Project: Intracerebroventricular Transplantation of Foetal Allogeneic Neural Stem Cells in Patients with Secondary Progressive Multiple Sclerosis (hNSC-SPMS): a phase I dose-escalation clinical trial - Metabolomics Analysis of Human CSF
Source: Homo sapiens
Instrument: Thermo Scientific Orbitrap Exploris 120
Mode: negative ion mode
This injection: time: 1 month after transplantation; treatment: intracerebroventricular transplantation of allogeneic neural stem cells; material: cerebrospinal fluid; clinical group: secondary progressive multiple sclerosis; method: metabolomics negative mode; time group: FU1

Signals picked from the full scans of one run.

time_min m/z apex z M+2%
3.76 639.1278 1.1e5 - -
3.76 161.1004 1.1e5 - -
3.76 609.1996 1.1e5 - -
3.76 241.0745 1.0e5 - -
3.76 133.0507 8.4e4 - -
3.76 287.9944 7.8e4 - -
3.76 547.4220 6.5e4 - -
3.76 103.0401 1.2e6 - -
3.76 128.0353 1.1e6 - -
3.76 748.5287 7.6e5 1 -
3.76 88.0040 6.9e5 - -
3.76 87.0088 4.8e5 - -
3.76 593.3729 3.7e5 - -
3.76 117.0193 3.0e5 - -
3.76 103.0037 2.8e5 - -
3.76 750.5463 2.2e5 1 -
3.76 371.0658 2.2e5 - -
3.76 171.0663 1.5e5 - -
3.76 94.9807 1.3e5 - -
3.76 812.5453 1.3e5 - -
3.76 563.4171 1.3e5 - -
3.76 173.0455 1.1e5 - -
3.76 222.1249 1.0e5 - -
3.76 419.3197 1.0e5 - -
3.76 565.1089 8.6e4 - -
3.76 201.0769 7.4e4 - -
3.76 131.0714 7.1e4 - -
3.77 305.1974 1.3e6 1 9
3.77 722.5131 1.1e6 1 -
3.77 788.5449 9.6e5 1 10
3.77 155.0018 7.3e5 - -
3.77 714.5080 6.0e5 1 -
3.77 838.5605 3.6e5 1 -
3.77 810.5295 3.5e5 1 -
3.77 766.5387 2.8e5 - -
3.77 75.0088 2.5e5 - -
3.77 145.0506 2.5e5 - -
3.77 776.5606 2.2e5 1 -
3.77 281.2486 2.1e5 - -
3.77 786.5294 1.8e5 - -
3.77 179.0350 1.6e5 - -
3.77 392.3093 1.6e5 - -
3.77 737.5368 1.4e5 - -
3.77 367.2153 1.4e5 - -
3.77 700.5286 1.3e5 - -
3.77 814.5607 1.2e5 - -
3.77 752.5592 9.4e4 - -
3.77 729.0870 9.0e4 - -
3.77 702.5972 9.0e4 - -
3.77 878.5916 7.6e4 - -
3.77 956.1205 7.6e4 - -
3.77 185.0820 6.9e4 - -
3.77 868.6074 1.1e6 1 23
3.77 854.5917 1.1e6 1 -
3.77 842.5917 9.5e5 1 -
3.77 747.5660 9.4e5 1 11
3.77 828.5762 7.5e5 1 -
3.77 445.0847 6.4e5 1 25
3.77 669.1750 5.1e5 1 38
3.77 669.1207 4.9e5 1 41
3.77 792.5332 4.5e5 1 23
3.77 134.0472 3.2e5 - -
3.77 768.5311 2.2e5 - -
3.77 820.5642 2.1e5 1 -
3.77 824.5812 1.1e5 - -
3.77 726.5447 1.0e5 - -
3.77 864.5763 1.0e5 - -
3.77 298.0509 9.6e4 - -
3.77 795.5309 9.5e4 - -
3.77 465.1100 9.3e4 - -
3.77 850.5601 8.7e4 - -
3.77 871.6899 8.7e4 - -
3.77 898.5794 7.9e4 - -
3.77 431.0326 7.2e4 - -
3.77 137.8919 6.7e4 - -
3.77 810.5657 6.6e4 - -
3.77 352.2014 6.5e4 - -
3.77 655.1593 1.4e6 1 34
3.77 761.5815 1.4e6 1 11
3.77 417.3222 1.3e6 1 3
3.77 136.8917 5.0e5 - -
3.77 522.1374 3.2e5 - -
3.77 715.1259 2.5e5 1 -
3.77 135.8948 2.1e5 - -
3.77 840.5763 2.0e5 1 -
3.77 595.1197 1.9e5 - -
3.77 869.6747 1.5e5 - -
3.77 729.1420 1.5e5 1 -
3.77 764.5436 1.3e5 - -
3.77 799.5609 1.1e5 - -
3.77 855.6599 9.9e4 - -
3.77 223.0823 7.4e4 - -
3.77 132.9002 6.3e4 - -
3.78 256.2363 3.1e5 - -
3.78 173.0819 1.9e5 - -
3.78 353.1997 1.1e5 - -
3.78 187.0976 1.8e5 - -
3.78 221.8005 1.5e5 - -
3.78 225.7959 1.2e5 - -
3.78 759.5659 8.2e4 - -
